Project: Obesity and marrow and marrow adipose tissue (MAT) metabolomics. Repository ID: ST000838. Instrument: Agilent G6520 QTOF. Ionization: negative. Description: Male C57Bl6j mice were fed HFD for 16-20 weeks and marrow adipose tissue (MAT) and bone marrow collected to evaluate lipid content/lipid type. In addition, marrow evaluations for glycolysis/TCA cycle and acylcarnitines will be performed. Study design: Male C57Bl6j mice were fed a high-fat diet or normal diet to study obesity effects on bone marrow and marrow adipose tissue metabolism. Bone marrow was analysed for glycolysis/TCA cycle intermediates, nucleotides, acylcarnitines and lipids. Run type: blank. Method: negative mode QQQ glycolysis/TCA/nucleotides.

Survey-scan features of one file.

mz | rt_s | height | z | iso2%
621.3 | 41 | 6.3e2 | - | -
173.0 | 48 | 3.0e3 | - | -
339.0 | 49 | 6.7e2 | - | -
175.0 | 50 | 3.5e3 | - | -
253.1 | 51 | 6.7e2 | - | -
173.0 | 54 | 2.3e3 | - | -
281.2 | 54 | 1.4e3 | - | -
171.1 | 54 | 6.1e2 | - | -
258.9 | 56 | 1.4e3 | - | -
261.0 | 59 | 5.8e2 | - | -
173.0 | 62 | 2.5e3 | - | -
249.1 | 66 | 9.1e2 | - | -
281.2 | 67 | 1.5e3 | - | -
253.2 | 67 | 5.7e2 | - | -
175.0 | 68 | 3.8e3 | - | -
171.1 | 72 | 6.5e2 | - | -
173.0 | 73 | 2.6e3 | - | -
585.3 | 75 | 1.1e3 | 1 | -
621.3 | 77 | 5.9e2 | - | -
281.2 | 79 | 1.1e3 | - | -
169.0 | 81 | 7.5e2 | - | -
253.2 | 83 | 6.8e2 | - | -
261.1 | 84 | 8.0e2 | - | -
313.1 | 85 | 1.0e3 | - | -
297.0 | 86 | 5.1e3 | 1 | 26
371.1 | 86 | 3.3e3 | 1 | 30
223.0 | 86 | 3.3e3 | 1 | 17
239.1 | 87 | 1.5e3 | - | -
165.0 | 87 | 8.5e2 | - | -
339.0 | 93 | 1.1e3 | - | -
173.0 | 95 | 2.8e3 | - | -
331.1 | 95 | 1.1e3 | - | -
248.0 | 95 | 8.2e2 | - | -
253.0 | 96 | 8.7e2 | - | -
415.2 | 96 | 7.7e2 | - | -
514.3 | 96 | 5.9e2 | - | -
175.0 | 97 | 4.9e3 | - | -
339.0 | 97 | 2.0e3 | 1 | -
366.9 | 97 | 1.2e3 | - | -
347.1 | 97 | 9.6e2 | 1 | -
